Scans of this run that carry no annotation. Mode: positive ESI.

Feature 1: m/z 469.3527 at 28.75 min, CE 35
203.189 / 9
221.213 / 9
329.239 / 16
365.228 / 19
394.865 / 17
407.035 / 15
413.011 / 58
425.056 / 11
433.043 / 42
451.170 / 100
452.156 / 9
452.999 / 21
453.947 / 16
459.879 / 15

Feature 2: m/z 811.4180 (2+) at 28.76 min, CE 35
666.064 / 13
679.812 / 26
680.567 / 30
722.635 / 12
727.680 / 5
736.596 / 100
737.577 / 14
788.155 / 20
793.287 / 7
801.698 / 6
1065.430 / 7
1164.550 / 19
1165.575 / 10
1221.595 / 6

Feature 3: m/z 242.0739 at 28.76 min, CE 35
99.081 / 7
139.070 / 9
166.065 / 9
196.057 / 5
201.054 / 32
204.009 / 22
214.081 / 10
219.195 / 6
221.046 / 30
223.069 / 17
224.051 / 48
225.230 / 100
230.038 / 9
232.800 / 26

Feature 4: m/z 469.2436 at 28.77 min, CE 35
289.204 / 11
303.023 / 13
329.057 / 8
394.989 / 17
407.162 / 8
413.150 / 46
425.116 / 29
425.952 / 14
427.934 / 8
433.084 / 28
440.985 / 10
451.239 / 100
452.970 / 57
453.951 / 41

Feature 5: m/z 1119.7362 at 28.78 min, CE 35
377.387 / 12
608.604 / 14
706.420 / 30
755.677 / 17
814.007 / 25
859.607 / 36
939.325 / 19
1011.434 / 23
1035.122 / 22
1037.341 / 100
1041.794 / 37
1080.015 / 25
1082.439 / 10
1096.802 / 38

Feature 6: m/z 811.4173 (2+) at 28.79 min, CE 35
665.836 / 8
666.637 / 6
679.825 / 24
680.551 / 30
722.389 / 7
723.100 / 10
736.611 / 100
737.457 / 17
788.163 / 16
793.633 / 7
1065.430 / 7
1164.547 / 17
1165.566 / 11
1221.571 / 6

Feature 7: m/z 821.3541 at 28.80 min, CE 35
494.105 / 5
506.187 / 25
627.198 / 12
659.136 / 100
682.622 / 2
771.259 / 3
788.742 / 7
789.376 / 33
802.994 / 4

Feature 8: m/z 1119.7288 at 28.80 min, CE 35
334.855 / 39
356.293 / 45
513.421 / 23
627.146 / 24
667.365 / 16
682.324 / 26
734.220 / 35
776.077 / 35
796.463 / 23
939.587 / 92
1006.898 / 100
1046.357 / 18
1092.234 / 33
1100.828 / 40

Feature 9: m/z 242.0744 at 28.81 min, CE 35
147.947 / 3
159.983 / 2
185.958 / 6
196.090 / 5
201.141 / 13
203.957 / 15
206.064 / 7
207.182 / 6
211.217 / 8
218.789 / 4
224.195 / 37
225.171 / 100
227.260 / 17
233.040 / 6

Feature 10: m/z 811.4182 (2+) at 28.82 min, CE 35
665.924 / 9
666.589 / 5
679.841 / 21
680.457 / 29
722.681 / 12
736.693 / 100
737.533 / 17
788.120 / 18
788.973 / 10
793.577 / 7
1065.503 / 7
1164.521 / 13
1165.520 / 12
1222.703 / 6

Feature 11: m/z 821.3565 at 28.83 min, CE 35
462.200 / 3
474.387 / 3
494.246 / 7
506.217 / 23
609.279 / 2
627.265 / 33
659.153 / 100
666.315 / 6
667.743 / 3
698.197 / 5
788.647 / 14
789.320 / 77
803.217 / 3

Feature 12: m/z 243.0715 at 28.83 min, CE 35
107.145 / 11
169.207 / 10
195.181 / 15
197.174 / 11
198.994 / 66
199.989 / 16
200.887 / 11
201.876 / 63
203.121 / 14
211.244 / 14
215.149 / 73
225.187 / 100
235.099 / 25
235.846 / 10

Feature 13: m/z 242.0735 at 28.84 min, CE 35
95.077 / 7
154.141 / 7
160.184 / 7
165.920 / 12
178.187 / 8
180.995 / 7
182.000 / 9
195.892 / 9
199.220 / 20
201.107 / 19
204.017 / 12
206.128 / 6
224.157 / 43
225.099 / 100

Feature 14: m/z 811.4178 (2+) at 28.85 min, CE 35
666.058 / 19
680.074 / 85
680.960 / 16
722.655 / 21
727.881 / 9
736.314 / 90
737.020 / 100
788.154 / 31
793.312 / 12
994.461 / 8
1065.501 / 14
1164.571 / 26
1165.606 / 15
1221.599 / 13

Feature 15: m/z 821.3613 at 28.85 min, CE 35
504.196 / 3
506.159 / 8
627.233 / 36
659.108 / 49
666.173 / 3
698.144 / 3
789.231 / 100
803.214 / 2

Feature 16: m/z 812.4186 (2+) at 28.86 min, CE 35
666.241 / 5
667.021 / 11
680.200 / 16
680.988 / 39
723.631 / 9
736.697 / 22
737.524 / 100
789.041 / 24
794.168 / 10
802.693 / 8
1066.613 / 5
1164.546 / 5
1165.617 / 10
1166.582 / 13

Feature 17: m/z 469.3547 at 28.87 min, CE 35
203.153 / 19
303.004 / 16
319.042 / 17
423.113 / 24
425.023 / 60
427.748 / 17
433.190 / 26
447.335 / 41
451.111 / 100
452.498 / 40
453.133 / 59
454.017 / 59
459.675 / 18
460.314 / 30

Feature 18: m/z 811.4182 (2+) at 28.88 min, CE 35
666.076 / 20
680.067 / 90
680.997 / 21
722.646 / 27
736.279 / 100
737.023 / 99
788.118 / 35
789.016 / 13
793.233 / 16
801.952 / 12
1065.547 / 12
1164.466 / 30
1165.525 / 21
1221.595 / 11

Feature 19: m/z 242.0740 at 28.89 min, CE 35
154.176 / 10
157.041 / 17
167.937 / 12
169.181 / 10
186.117 / 12
194.204 / 13
197.220 / 12
197.982 / 12
199.238 / 11
201.070 / 26
206.018 / 37
214.239 / 30
221.113 / 35
225.229 / 100

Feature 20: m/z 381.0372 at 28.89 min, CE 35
311.914 / 30
312.949 / 100

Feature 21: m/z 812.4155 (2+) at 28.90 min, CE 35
666.841 / 13
680.186 / 22
680.993 / 41
723.583 / 12
736.758 / 35
737.522 / 100
738.413 / 5
788.941 / 21
789.614 / 5
794.593 / 7
1067.570 / 5
1165.536 / 10
1166.583 / 18
1223.527 / 7

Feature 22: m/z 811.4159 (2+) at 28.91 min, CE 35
666.558 / 9
680.081 / 48
681.017 / 10
722.617 / 13
727.981 / 7
736.553 / 100
737.512 / 20
787.871 / 12
788.769 / 13
801.672 / 6
1065.476 / 8
1164.539 / 16
1165.534 / 10
1221.600 / 6

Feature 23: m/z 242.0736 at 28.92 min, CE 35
168.076 / 23
196.161 / 9
197.135 / 12
198.187 / 15
200.033 / 9
200.992 / 21
203.900 / 39
210.081 / 13
214.256 / 14
219.005 / 16
221.089 / 29
224.163 / 100
225.235 / 71
232.825 / 23

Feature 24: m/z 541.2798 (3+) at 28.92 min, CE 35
456.262 / 3
480.883 / 2
491.491 / 20
497.703 / 7
498.353 / 2
509.785 / 14
523.161 / 3
525.868 / 10
582.899 / 4
679.870 / 5
680.507 / 4
736.284 / 77
736.976 / 100

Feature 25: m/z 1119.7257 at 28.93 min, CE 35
450.377 / 28
562.157 / 13
666.314 / 11
846.267 / 21
885.155 / 7
945.413 / 39
953.529 / 11
957.684 / 11
975.951 / 25
1023.412 / 13
1065.317 / 62
1077.814 / 100
1082.983 / 22
1083.599 / 41

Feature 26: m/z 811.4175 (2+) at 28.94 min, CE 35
666.079 / 10
680.082 / 47
680.895 / 9
722.676 / 13
727.834 / 5
736.596 / 100
737.506 / 30
787.771 / 8
788.446 / 9
793.614 / 7
1065.479 / 7
1164.605 / 16
1165.589 / 9
1221.586 / 8

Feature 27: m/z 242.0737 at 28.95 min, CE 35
130.139 / 34
139.058 / 12
149.126 / 16
160.195 / 17
170.065 / 12
196.139 / 15
200.908 / 41
204.138 / 62
210.921 / 47
214.122 / 26
224.075 / 75
225.272 / 100
227.834 / 33
234.268 / 17

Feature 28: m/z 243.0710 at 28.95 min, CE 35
135.156 / 13
147.132 / 14
159.202 / 10
185.089 / 14
186.165 / 8
196.997 / 14
198.122 / 9
198.984 / 32
199.977 / 8
201.997 / 42
215.235 / 20
225.134 / 100
228.104 / 13
235.278 / 50

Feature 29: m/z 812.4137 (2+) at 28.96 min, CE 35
666.778 / 14
680.344 / 30
681.064 / 43
723.584 / 15
736.911 / 60
737.635 / 100
789.036 / 27
794.196 / 12
802.686 / 8
1067.469 / 7
1164.640 / 6
1165.596 / 12
1166.555 / 17
1223.592 / 7

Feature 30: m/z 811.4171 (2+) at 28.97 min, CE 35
666.122 / 13
679.778 / 22
680.515 / 28
722.413 / 9
723.156 / 7
736.626 / 100
737.630 / 16
788.076 / 15
789.060 / 5
793.476 / 10
801.660 / 5
1065.532 / 7
1164.542 / 13
1165.546 / 9

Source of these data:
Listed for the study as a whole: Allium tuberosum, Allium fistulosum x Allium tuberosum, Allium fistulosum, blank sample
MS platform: LTQ-FT (Thermo Fisher Scientific)
Sample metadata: organism: Allium tuberosum; tissue: leaf; cultivar: Kinumidori
Project: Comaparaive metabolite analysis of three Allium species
